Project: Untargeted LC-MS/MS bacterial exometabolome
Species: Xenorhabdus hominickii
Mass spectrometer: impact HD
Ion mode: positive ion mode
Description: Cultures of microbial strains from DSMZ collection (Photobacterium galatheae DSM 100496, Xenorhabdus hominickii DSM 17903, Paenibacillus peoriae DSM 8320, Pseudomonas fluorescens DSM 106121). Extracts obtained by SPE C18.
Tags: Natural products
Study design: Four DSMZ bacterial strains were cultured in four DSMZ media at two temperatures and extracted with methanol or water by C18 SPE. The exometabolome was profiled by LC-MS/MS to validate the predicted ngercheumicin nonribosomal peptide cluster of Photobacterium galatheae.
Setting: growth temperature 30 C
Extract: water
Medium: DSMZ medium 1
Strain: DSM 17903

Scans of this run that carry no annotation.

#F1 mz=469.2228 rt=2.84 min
# peak_mz;Relative intensity
70.0140;27.5
83.9968;29.3
86.0496;17.1
102.0115;33.5
116.0296;7.2
120.0408;6.4
129.0293;6.8
132.0637;27.9
181.0677;100.0
182.0704;11.1
197.1009;72.5
198.1031;9.4
209.0666;50.1
210.0694;10.5
225.0993;5.5
243.1119;45.9
244.1151;8.3
338.1209;12.3

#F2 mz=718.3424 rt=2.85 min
# peak_mz;Relative intensity
86.0476;14.0
102.0120;18.4
110.0297;45.7
116.0297;22.5
235.0948;13.7
244.1074;11.2
245.0555;26.9
245.0916;9.4
253.1074;35.1
457.1524;40.9
494.3025;13.4
586.1965;18.6
609.3376;13.1
647.3187;10.0
660.8107;18.4
661.3062;14.0
699.2856;9.9
718.3421;100.0

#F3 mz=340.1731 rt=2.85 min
# peak_mz;Relative intensity
70.0132;18.8
72.0300;7.7
83.9962;35.3
86.0489;55.0
116.0298;93.5
117.0335;6.6
118.0457;10.7
129.0276;31.0
141.0298;4.4
148.0396;4.5
186.0985;7.3
197.1012;100.0
198.1039;7.8
204.1122;5.1
213.1132;6.0
214.0976;7.8
232.1102;13.3
277.1360;8.6

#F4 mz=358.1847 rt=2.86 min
# peak_mz;Relative intensity
72.0296;19.0
83.9965;19.2
86.0487;91.3
96.0356;17.9
104.9909;17.6
116.0298;47.1
118.0461;27.9
129.0273;20.5
132.0638;23.2
141.0659;18.7
142.0503;72.5
155.0841;19.6
163.0437;19.4
169.1030;19.0
170.0274;28.7
197.1014;100.0
199.0810;31.9
201.0959;64.6

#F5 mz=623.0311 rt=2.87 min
# peak_mz;Relative intensity
229.0737;4.3
289.9250;7.2
331.9412;6.6
351.9463;7.3
393.9596;15.8
413.9678;11.3
415.9630;10.9
455.9805;16.7
457.9794;5.3
475.9860;17.7
477.9828;26.3
540.0029;85.2
541.0049;9.7
558.0146;34.4
623.0319;100.0

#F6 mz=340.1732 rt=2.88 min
# peak_mz;Relative intensity
70.0131;10.8
72.0298;11.7
83.9964;36.1
86.0489;58.4
116.0297;100.0
117.0343;5.7
118.0455;5.5
129.0277;18.2
132.0628;8.5
183.0831;31.7
197.1012;73.6
198.1056;6.6
214.0989;5.5
232.1107;5.8

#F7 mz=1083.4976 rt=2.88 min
# peak_mz;Relative intensity
110.0288;6.5
116.0283;3.5
230.0896;14.1
253.1095;10.0
257.1078;7.2
328.0991;3.4
443.2043;8.0
457.1485;5.5
474.1820;4.3
494.3005;3.6
585.2073;5.7
713.2748;4.0
791.3759;3.5
1025.4703;4.7
1025.9531;5.5
1080.4888;3.8
1080.5466;3.3
1083.4982;100.0

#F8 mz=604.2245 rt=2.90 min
# peak_mz;Relative intensity
102.0115;8.3
116.0320;8.7
120.0407;13.3
129.0652;8.9
166.0563;10.7
183.0624;11.7
183.1187;7.9
184.0468;40.3
197.1007;10.2
201.0969;9.1
213.0628;13.5
229.0743;100.0
230.0788;12.8
245.0556;8.5
259.0718;13.0
326.1528;10.3
328.1053;16.6
493.1906;35.6

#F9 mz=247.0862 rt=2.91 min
# peak_mz;Relative intensity
115.0137;7.3
117.0172;4.8
118.0246;23.4
130.0272;34.4
132.0430;44.8
133.0463;4.6
142.0292;19.3
143.0368;11.5
144.0448;20.4
146.0247;69.9
147.0287;7.3
159.0589;100.0
160.0433;6.3
160.0619;9.3
170.0287;32.0
188.0423;50.9
189.0457;4.2
201.0745;5.4

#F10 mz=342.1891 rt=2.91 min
# peak_mz;Relative intensity
72.0296;22.3
83.9969;41.2
86.0488;61.6
87.0536;4.9
104.9919;5.9
116.0299;39.9
118.0463;5.8
129.0275;9.0
132.0640;26.6
138.0548;21.3
155.0842;10.6
163.0436;5.9
183.0840;100.0
184.0869;11.9
197.1011;28.1
198.1029;4.4

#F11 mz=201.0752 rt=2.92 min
# peak_mz;Relative intensity
98.9308;100.0
115.0140;6.2
116.9449;58.2
117.0173;6.6
130.0276;12.4
132.0424;18.6
134.9596;42.7
142.0301;7.8
152.9724;26.0
159.0602;18.9

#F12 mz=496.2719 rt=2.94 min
# peak_mz;Relative intensity
70.0136;44.6
86.0478;7.2
120.0407;7.2
141.0311;5.1
155.0488;4.8
169.0297;10.7
183.0481;17.5
183.1198;100.0
184.1244;11.5
211.1172;8.9
231.1515;5.2
238.0980;15.3
266.0943;100.0
267.0967;16.4
328.2096;4.9
351.1906;88.3
352.1937;22.2
379.1862;7.8

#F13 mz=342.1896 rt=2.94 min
# peak_mz;Relative intensity
70.0149;9.1
72.0297;32.2
83.9970;31.2
86.0494;50.6
104.9913;8.8
110.0273;9.6
116.0320;13.2
132.0656;29.4
138.0547;9.9
146.9961;6.4
147.9895;5.8
155.0850;17.0
163.0417;12.8
165.0648;4.6
183.0836;100.0
184.0862;12.4
211.0819;6.8
248.0366;4.5

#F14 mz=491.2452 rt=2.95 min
# peak_mz;Relative intensity
70.0135;34.2
118.0464;11.9
120.0410;81.2
183.0836;26.3
183.1204;17.0
199.0812;77.7
201.0990;11.3
217.1103;39.4
227.0791;100.0
228.0818;11.4
229.0954;63.0
245.1059;43.7
247.1062;25.4
266.0923;13.0
344.1687;95.3
345.1736;19.7
374.1602;14.0
491.2469;26.3

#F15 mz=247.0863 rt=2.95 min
# peak_mz;Relative intensity
118.0242;24.1
119.0290;5.1
130.0277;40.7
132.0427;34.5
133.0472;5.2
142.0288;13.6
143.0354;5.2
144.0457;23.7
146.0253;62.0
147.0271;5.2
158.0519;4.0
159.0586;100.0
160.0595;11.0
170.0286;22.7
188.0425;40.2
189.0439;6.8
201.0766;4.5

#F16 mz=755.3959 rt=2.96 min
# peak_mz;Relative intensity
70.0132;5.4
86.0486;6.7
167.0494;4.7
184.0788;13.2
212.0776;72.0
213.0795;7.2
229.1312;100.0
230.1349;12.8
309.1327;6.6
316.1350;9.1
326.1576;4.5
343.1842;9.3
413.1952;8.1
423.2159;6.5
440.2440;82.5
441.2461;21.2
527.2437;12.4
755.3984;10.0

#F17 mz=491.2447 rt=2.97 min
# peak_mz;Relative intensity
70.0134;43.7
116.0314;13.3
120.0406;59.2
129.0638;12.3
170.0300;14.9
183.0828;25.4
183.1187;11.9
199.0800;65.5
217.1082;34.5
227.0782;100.0
229.0924;62.5
245.1043;34.8
247.1069;23.5
266.0944;12.1
344.1689;94.3
345.1706;20.0
374.1606;17.9
491.2458;29.6

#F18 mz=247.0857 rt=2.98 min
# peak_mz;Relative intensity
91.0069;9.1
95.0169;8.0
114.0149;18.9
115.0014;7.2
117.0183;10.0
118.0247;31.3
120.0414;7.3
130.0259;36.6
132.0431;62.2
142.0283;16.1
144.0453;18.5
146.0249;49.4
159.0590;100.0
160.0399;8.6
160.0628;12.3
169.0445;8.5
170.0273;27.9
188.0416;51.9

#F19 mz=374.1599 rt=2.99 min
# peak_mz;Relative intensity
70.0138;8.3
83.9960;13.5
86.0485;21.5
110.0538;8.0
112.0699;6.5
116.0301;66.6
117.0344;7.6
120.0407;100.0
121.0439;13.3
132.0638;12.8
143.0826;9.4
156.0678;42.2
169.1026;8.4
185.0992;5.9
186.0630;15.8
213.0979;17.4
215.1126;9.0
231.0897;38.6

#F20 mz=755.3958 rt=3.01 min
# peak_mz;Relative intensity
70.0134;14.7
86.0488;13.1
120.0392;8.0
129.0655;13.6
184.0802;11.0
199.0799;9.5
201.0967;11.8
212.0775;70.7
229.1315;100.0
230.1327;17.9
240.1124;8.8
316.1343;12.4
343.1839;9.5
413.1912;11.3
440.2430;68.5
441.2469;16.3
527.2371;8.0
755.4000;9.6

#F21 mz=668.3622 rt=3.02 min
# peak_mz;Relative intensity
86.0490;28.8
120.0397;14.3
129.0649;14.2
136.0394;19.0
184.0778;28.3
195.0457;11.8
197.1028;20.2
212.0784;56.8
213.0985;11.8
229.1310;100.0
230.1330;18.6
244.1061;27.9
245.0556;20.7
326.1609;16.0
329.0968;11.3
343.1826;13.5
440.2430;41.7
622.0300;16.1

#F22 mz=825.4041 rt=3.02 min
# peak_mz;Relative intensity
70.0144;11.2
72.0282;13.0
86.0489;22.6
102.0139;8.2
116.0289;21.3
147.0423;10.0
197.1040;9.0
212.0775;29.3
215.1154;10.3
226.0942;10.1
229.1315;100.0
230.0884;27.3
230.1345;9.6
244.1090;17.6
343.1882;8.5
440.2446;72.5
441.2429;11.3
825.4163;10.2

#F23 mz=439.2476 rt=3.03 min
# peak_mz;Relative intensity
70.0130;7.2
72.0296;20.8
83.9963;6.0
86.0493;16.2
110.0304;6.1
116.0297;100.0
117.0336;4.4
129.0272;8.0
183.0850;4.2
183.1189;9.4
197.1011;45.8
198.1074;7.2
211.1201;8.8
213.0974;11.0
215.1129;7.2
225.0990;9.4
229.1312;7.6

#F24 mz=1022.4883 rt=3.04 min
# peak_mz;Relative intensity
284.1067;4.9
383.1818;11.7
397.1978;7.3
468.2762;5.8
496.2716;23.6
497.2746;6.9
567.3479;4.8
595.3453;17.0
596.3495;5.8
724.3911;8.2
793.4176;4.6
825.4446;4.7
906.5015;3.4
923.4259;3.2
924.5096;32.8
925.5143;15.1
926.5163;5.0
1022.4905;100.0

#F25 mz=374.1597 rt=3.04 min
# peak_mz;Relative intensity
70.0133;16.5
83.9961;15.3
86.0497;23.1
110.0533;12.3
116.0304;71.3
120.0413;100.0
121.0445;13.8
143.0808;7.8
156.0698;28.8
169.1031;10.4
185.0993;11.9
186.0616;19.5
213.0972;20.7
217.0377;9.8
231.0912;44.8
232.0930;8.9
241.0984;9.5
326.1876;8.7

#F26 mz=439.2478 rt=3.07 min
# peak_mz;Relative intensity
70.0131;18.4
72.0303;9.2
86.0491;39.9
116.0298;100.0
117.0332;7.4
183.0839;28.1
183.1200;35.4
184.1230;4.2
197.1017;14.0
211.0827;7.9
211.1193;33.0
229.1306;14.5

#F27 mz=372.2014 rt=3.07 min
# peak_mz;Relative intensity
69.0173;18.0
86.0486;63.5
98.0510;22.0
110.0542;26.1
116.0308;23.4
120.0419;33.5
129.0634;19.2
132.0643;29.0
142.0481;15.9
156.0685;100.0
157.0703;20.3
169.1005;34.0
170.0302;39.6
185.0989;50.8
213.0979;65.7
215.1104;26.3
231.0892;18.1
326.1888;29.2

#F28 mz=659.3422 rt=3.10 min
# peak_mz;Relative intensity
70.0124;7.8
86.0489;13.4
102.0116;6.8
120.0403;17.0
141.0658;22.1
169.0658;37.1
199.0810;20.4
217.1057;10.6
227.0783;43.0
229.0957;10.1
245.1045;11.7
298.1368;8.3
316.1502;8.4
326.1565;7.7
344.1685;100.0
345.1731;24.7
491.2448;13.7
659.3405;28.5

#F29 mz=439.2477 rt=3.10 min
# peak_mz;Relative intensity
70.0145;12.2
72.0309;8.8
83.9964;10.1
86.0490;40.4
110.0301;12.2
116.0292;100.0
120.0390;14.6
129.0635;14.1
136.0395;9.0
155.0832;7.0
183.0821;23.7
183.1241;28.4
211.1177;39.2
213.0678;6.3
215.1134;7.5
229.1306;27.1
247.0559;6.9
316.1035;6.4

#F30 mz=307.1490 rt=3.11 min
# peak_mz;Relative intensity
86.0487;9.0
93.0278;4.1
103.0106;13.4
105.0276;7.6
110.0295;4.8
120.0405;100.0
121.0436;9.5
132.0635;12.0
166.0542;10.7
196.0507;4.2
261.1413;9.5
307.1512;16.9

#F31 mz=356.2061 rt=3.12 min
# peak_mz;Relative intensity
70.0138;5.3
83.9962;20.4
86.0494;71.7
87.0510;8.4
110.0289;6.7
112.0687;15.6
116.0289;5.6
116.9444;4.1
129.0277;33.3
132.0639;27.7
146.0242;25.8
163.0411;6.1
169.1026;14.7
197.1016;100.0
214.9965;4.5
274.9558;4.1
292.9703;10.2

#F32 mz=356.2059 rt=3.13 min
# peak_mz;Relative intensity
83.9968;28.9
86.0488;100.0
87.0533;4.6
129.0275;44.8
132.0641;34.2
146.0253;8.2
163.0430;5.0
169.1030;5.2
197.1010;94.5
198.1030;20.1

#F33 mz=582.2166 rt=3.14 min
# peak_mz;Relative intensity
86.0498;8.3
120.0420;29.5
121.0426;5.6
129.0632;7.4
136.0395;7.0
166.0549;23.0
173.0265;6.0
175.0571;10.7
203.0543;15.1
235.0862;30.3
245.0707;100.0
246.0749;9.8
281.0941;35.4
284.0871;5.3
302.0995;13.5
338.1248;7.8
417.1297;10.7
580.2728;5.8

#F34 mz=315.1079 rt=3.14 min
# peak_mz;Relative intensity
84.0333;5.5
98.9321;9.3
104.9909;37.5
105.9947;4.9
110.0295;23.6
116.9467;12.0
120.0427;4.9
149.0251;100.0
150.0294;11.8
154.0176;4.1
156.0419;14.4
177.0586;4.2
194.9733;11.4
217.0862;5.5
235.0915;6.7
253.1059;4.8
292.9688;4.6

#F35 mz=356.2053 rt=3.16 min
# peak_mz;Relative intensity
70.0134;9.4
83.9952;25.3
86.0491;96.5
104.9902;11.5
116.0266;8.6
129.0290;45.1
129.0687;8.1
130.0237;8.1
132.0636;31.1
141.0678;14.0
146.0272;12.0
152.0750;10.1
159.9881;15.9
169.1024;10.9
197.0201;8.5
197.1013;100.0
239.0121;17.3
292.9668;17.6

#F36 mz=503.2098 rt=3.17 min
# peak_mz;Relative intensity
120.0408;8.9
130.0286;8.7
170.0285;7.8
183.0610;17.2
184.0475;49.5
185.0516;7.3
199.0799;7.4
211.0605;5.6
229.0735;100.0
230.0777;18.3
255.1277;4.2
283.1258;5.4

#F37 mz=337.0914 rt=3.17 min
# peak_mz;Relative intensity
70.0145;8.1
84.0335;9.8
86.0474;8.4
98.9333;10.7
110.0284;19.9
120.0406;32.7
129.0634;8.7
130.0463;9.3
147.0753;7.3
152.0371;100.0
193.0662;6.8
198.0505;9.1
211.0882;9.0
214.0302;10.5
228.0454;11.0
244.1426;14.1
292.9727;8.9
337.0909;27.3

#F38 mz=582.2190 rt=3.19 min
# peak_mz;Relative intensity
86.0486;11.9
116.0317;7.4
120.0418;41.5
121.0430;12.8
129.0664;8.6
166.0546;50.0
173.0237;8.9
175.0547;10.9
197.1041;8.9
203.0572;14.8
229.1342;7.2
235.0854;45.3
245.0699;100.0
246.0769;15.6
274.0978;7.5
281.0961;46.7
302.0948;18.1
338.1136;7.9

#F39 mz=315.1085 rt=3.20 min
# peak_mz;Relative intensity
70.0137;6.0
98.9300;14.6
104.9900;40.3
105.0275;4.8
110.0297;15.5
116.0270;6.0
116.9454;9.1
127.0435;4.4
129.0647;10.6
149.0250;100.0
150.0277;8.5
152.9724;7.3
156.0432;12.2
173.0300;6.0
194.9696;11.4
225.1316;4.3
235.0989;5.3
267.0851;6.7

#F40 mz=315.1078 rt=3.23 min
# peak_mz;Relative intensity
104.9914;26.2
110.0286;21.1
149.0252;100.0
150.0274;9.6
156.0443;8.5
235.0958;9.7
292.9659;4.8

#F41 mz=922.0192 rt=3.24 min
# peak_mz;Relative intensity
86.0506;4.2
120.0381;2.9
129.0668;2.7
187.0466;2.7
198.0974;2.9
213.0659;3.2
215.1162;3.0
229.1287;14.2
230.0925;7.4
230.1339;2.7
244.1065;5.4
329.1667;4.8
341.1675;3.6
343.1912;2.8
360.1854;2.8
608.2482;2.9
919.4730;2.5
922.0185;100.0

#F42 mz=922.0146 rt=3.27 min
# peak_mz;Relative intensity
70.0145;2.8
86.0486;3.5
120.0262;3.3
155.0479;3.6
163.0443;2.6
171.0806;3.5
184.0812;2.7
226.0956;3.1
229.1308;21.6
230.0895;5.3
244.1078;2.6
341.1605;3.1
360.1730;2.5
385.1779;2.4
431.2027;4.0
789.9987;5.2
861.8842;2.6
922.0143;100.0

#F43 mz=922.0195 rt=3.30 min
# peak_mz;Relative intensity
183.1180;2.8
199.0841;2.5
229.1312;10.6
230.0925;6.2
230.1353;5.1
235.0885;2.5
244.1073;9.7
245.0954;2.9
274.0770;2.5
329.1630;2.9
341.1648;3.2
360.1813;3.7
692.3218;3.0
738.8488;2.5
809.4099;2.9
919.3510;2.6
920.4019;2.6
922.0176;100.0

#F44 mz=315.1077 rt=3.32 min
# peak_mz;Relative intensity
98.9296;4.9
104.9913;32.4
110.0302;12.5
116.9445;7.6
134.9585;7.3
149.0249;100.0
150.0286;9.4
156.0399;6.6
194.9730;4.8
212.9864;7.6

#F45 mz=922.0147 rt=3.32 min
# peak_mz;Relative intensity
70.0137;3.2
86.0494;3.6
147.0409;3.7
155.0501;3.2
173.0585;3.1
183.1194;2.5
186.0973;2.8
189.0559;2.5
212.0833;2.8
229.1312;10.0
230.0898;8.5
230.1364;4.7
244.1028;2.8
326.1922;2.7
360.1770;2.9
453.1490;2.8
919.3912;2.9
922.0162;100.0

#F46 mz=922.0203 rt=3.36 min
# peak_mz;Relative intensity
127.0458;2.4
155.0485;3.6
211.1277;3.0
217.0993;3.0
229.1309;14.7
230.0897;11.2
244.1092;6.9
245.0900;3.0
466.2225;3.3
920.4539;2.7
922.0166;100.0

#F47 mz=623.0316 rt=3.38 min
# peak_mz;Relative intensity
287.9298;4.2
289.9251;4.7
291.9231;4.0
331.9396;10.3
351.9472;7.2
393.9601;18.9
413.9685;12.2
415.9639;11.1
455.9807;14.5
457.9748;5.5
475.9865;18.3
477.9831;32.3
478.9825;4.6
540.0033;87.9
541.0038;8.8
558.0133;27.0
623.0316;100.0

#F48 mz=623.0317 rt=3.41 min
# peak_mz;Relative intensity
289.9258;4.1
291.9214;3.6
331.9398;6.6
351.9464;6.5
353.9435;4.0
393.9591;16.3
413.9691;10.2
415.9622;10.7
455.9818;13.0
457.9790;4.2
475.9861;17.2
477.9824;29.0
540.0019;83.5
541.0057;9.5
558.0129;25.8
623.0319;100.0

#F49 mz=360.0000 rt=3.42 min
# peak_mz;Relative intensity
86.0508;5.3
98.9317;7.5
104.9907;24.8
111.0321;4.5
158.0271;6.1
163.0420;100.0
164.0468;10.4
201.0699;6.0
226.0585;4.6
228.0981;4.8
229.0349;6.1
274.9576;7.1
287.9716;4.4
292.9679;15.6

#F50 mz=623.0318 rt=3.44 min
# peak_mz;Relative intensity
289.9258;5.5
290.9103;3.8
331.9391;9.6
351.9481;6.3
353.9418;3.8
393.9613;16.1
413.9680;11.2
415.9628;12.9
455.9822;13.9
457.9762;4.1
475.9877;14.9
477.9838;34.1
540.0032;79.3
541.0050;8.8
558.0142;30.3
623.0319;100.0

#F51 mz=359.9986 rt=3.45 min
# peak_mz;Relative intensity
84.0314;8.4
104.9891;34.1
110.0291;7.1
123.0433;6.9
129.0633;10.4
137.0220;5.9
163.0425;100.0
164.0483;13.6
170.0325;8.0
180.0784;5.9
182.0858;7.1
188.0658;6.2
200.1072;9.2
214.0612;7.7
227.0878;5.8
228.1004;8.3
274.9563;9.6
292.9666;24.4

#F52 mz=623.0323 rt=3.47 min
# peak_mz;Relative intensity
125.9524;3.6
289.9261;6.1
329.9440;3.6
331.9386;9.0
351.9472;5.7
353.9403;4.2
393.9620;14.8
413.9681;10.6
415.9646;11.6
455.9811;14.4
457.9804;4.7
475.9872;19.0
477.9831;29.1
540.0023;80.1
541.0028;8.8
558.0139;28.6
623.0320;100.0

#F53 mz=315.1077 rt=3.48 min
# peak_mz;Relative intensity
84.0324;4.7
98.9307;5.7
104.9907;37.8
105.9937;4.1
110.0305;15.0
116.9445;6.9
129.0625;7.8
149.0246;100.0
150.0293;11.1
156.0461;4.2
176.9563;9.3
194.9734;4.4
229.0375;4.5

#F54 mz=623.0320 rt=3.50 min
# peak_mz;Relative intensity
289.9261;3.6
291.9214;3.5
331.9387;8.4
351.9485;6.9
353.9431;4.3
373.9523;3.6
393.9607;15.5
413.9680;11.4
415.9640;11.7
455.9807;14.6
457.9760;4.5
475.9874;18.5
477.9836;30.5
540.0031;82.2
541.0061;8.5
558.0156;29.0
623.0320;100.0

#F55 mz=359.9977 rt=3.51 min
# peak_mz;Relative intensity
86.0491;10.2
102.0084;5.6
104.9915;38.8
131.0303;7.1
144.0081;6.8
163.0424;100.0
164.0450;13.6
182.0870;7.9
183.0838;6.9
211.0947;6.7
232.0477;5.4
274.9577;14.5
292.9653;21.1

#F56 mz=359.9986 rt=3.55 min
# peak_mz;Relative intensity
104.9907;61.6
105.9954;6.0
116.9447;5.7
129.0634;5.7
133.0521;5.6
163.0428;100.0
164.0467;8.3
243.0827;7.7
292.9701;28.8
293.0182;6.0
293.9716;9.4

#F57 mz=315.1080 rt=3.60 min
# peak_mz;Relative intensity
104.9906;53.9
110.0305;12.2
149.0251;100.0
150.0298;10.0
212.9834;4.9
292.9714;4.3

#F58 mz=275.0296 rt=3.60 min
# peak_mz;Relative intensity
98.9319;12.0
116.9443;12.5
131.9732;4.2
134.9625;4.8
144.0086;100.0
145.0112;7.4
152.9741;5.3
212.9827;7.9

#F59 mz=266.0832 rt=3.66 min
# peak_mz;Relative intensity
86.9955;4.3
92.0039;6.7
114.9976;5.8
120.0044;100.0
121.0083;10.6
145.9884;16.5
152.0363;4.8
170.0298;5.6
188.0419;38.4
189.0460;7.5
216.0410;29.4
217.0439;6.0

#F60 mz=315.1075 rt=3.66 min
# peak_mz;Relative intensity
98.9309;10.7
104.9902;56.7
105.9941;4.0
110.0301;4.1
116.9461;5.0
129.0635;8.6
144.0288;6.7
149.0246;100.0
150.0302;14.3
156.0450;5.3
158.0472;4.7
194.9731;6.7
212.9803;4.8
292.9707;6.2

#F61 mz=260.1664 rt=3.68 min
# peak_mz;Relative intensity
98.9308;100.0
101.9078;4.5
116.9455;73.6
129.0641;4.0
134.9589;42.7
152.9744;19.9
158.9642;7.4
169.0584;4.3
176.9786;7.9
194.9927;8.5
241.0160;4.8

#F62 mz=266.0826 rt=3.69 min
# peak_mz;Relative intensity
120.0043;100.0
121.0068;7.1
145.9884;14.9
160.0414;5.9
188.0432;28.2
216.0416;19.3

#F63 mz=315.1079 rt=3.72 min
# peak_mz;Relative intensity
98.9312;4.3
104.9896;42.2
110.0294;11.9
121.0611;4.2
134.9577;6.2
149.0253;100.0
150.0291;7.7
156.0425;4.3
194.9739;6.0
292.9639;6.6

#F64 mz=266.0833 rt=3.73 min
# peak_mz;Relative intensity
86.9973;5.0
92.0032;8.0
98.9309;4.6
114.9993;5.0
120.0045;100.0
121.0095;8.9
145.9891;19.6
146.0265;6.4
152.0371;5.6
170.0270;5.1
188.0427;31.5
189.0456;6.2
216.0400;27.2

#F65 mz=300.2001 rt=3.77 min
# peak_mz;Relative intensity
100.0320;21.9
128.0325;100.0
129.0342;13.2
142.0509;52.6
174.9862;5.4
188.0645;19.0
254.1927;7.4

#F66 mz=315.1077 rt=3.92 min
# peak_mz;Relative intensity
98.9297;6.1
104.9909;39.0
110.0316;7.5
116.9457;10.2
149.0254;100.0
150.0294;12.9
151.0329;4.8
156.0447;4.3
292.9651;8.0

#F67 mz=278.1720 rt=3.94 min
# peak_mz;Relative intensity
91.0079;47.1
105.0267;63.4
115.0132;13.0
117.0293;69.2
129.0316;26.2
155.0518;42.2
178.0471;30.4
179.0551;41.3
191.0574;100.0
192.0631;32.7
193.0722;17.7
203.0589;31.1
204.0662;32.2
205.0748;51.2
218.0838;75.2
233.1097;82.5
234.1135;14.6
278.1721;39.5

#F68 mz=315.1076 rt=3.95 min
# peak_mz;Relative intensity
98.9305;15.7
104.9910;32.3
110.0330;10.0
116.9467;6.0
119.0491;5.6
149.0250;100.0
150.0282;18.9
152.9734;6.2
235.1002;5.2
292.9677;6.8

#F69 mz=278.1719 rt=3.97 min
# peak_mz;Relative intensity
91.0078;43.8
105.0265;51.7
115.0134;12.7
117.0294;64.4
129.0320;24.1
155.0520;34.7
178.0479;28.7
179.0554;41.0
191.0574;100.0
192.0636;24.5
193.0715;15.1
203.0590;26.9
204.0662;32.0
205.0743;55.1
218.0843;66.1
219.0873;12.2
233.1097;76.6
278.1713;38.1

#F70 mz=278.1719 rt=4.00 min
# peak_mz;Relative intensity
91.0082;40.4
105.0266;49.3
117.0290;75.3
129.0314;28.1
155.0518;30.5
178.0467;21.6
179.0560;42.7
191.0570;100.0
192.0629;19.4
193.0729;14.1
203.0583;26.7
204.0658;31.7
205.0747;51.2
206.0760;11.9
218.0839;64.0
233.1101;74.4
234.1128;11.4
278.1712;32.9

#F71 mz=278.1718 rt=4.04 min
# peak_mz;Relative intensity
91.0077;50.7
105.0268;57.1
117.0292;64.0
129.0314;21.6
155.0520;35.7
178.0479;23.6
179.0549;40.8
191.0573;100.0
192.0622;21.8
193.0732;12.3
203.0581;26.2
204.0650;23.7
205.0741;51.1
217.0778;13.1
218.0835;68.0
233.1093;78.6
234.1130;15.1
278.1720;28.0

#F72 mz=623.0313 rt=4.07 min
# peak_mz;Relative intensity
289.9257;4.7
331.9411;8.9
333.9344;4.2
351.9465;6.7
353.9444;3.7
393.9587;14.7
395.9567;4.4
413.9678;11.1
415.9657;9.2
455.9803;15.6
457.9782;6.8
475.9890;16.1
477.9834;31.0
478.9803;3.7
540.0031;84.0
541.0032;9.4
558.0136;31.5
623.0311;100.0

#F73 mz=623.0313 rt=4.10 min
# peak_mz;Relative intensity
289.9261;5.8
331.9373;8.3
351.9489;5.8
353.9374;4.1
393.9610;13.0
413.9670;12.7
415.9631;11.9
455.9806;12.0
457.9777;3.9
475.9877;20.9
477.9827;31.6
478.9821;4.6
540.0033;78.0
541.0064;9.4
558.0144;31.6
623.0319;100.0

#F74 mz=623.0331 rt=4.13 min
# peak_mz;Relative intensity
331.9394;9.5
351.9477;6.6
353.9415;3.8
393.9598;15.7
413.9680;10.4
415.9640;10.4
455.9803;10.0
475.9870;18.9
477.9851;32.2
540.0026;79.8
541.0037;10.3
558.0137;28.7
623.0327;100.0
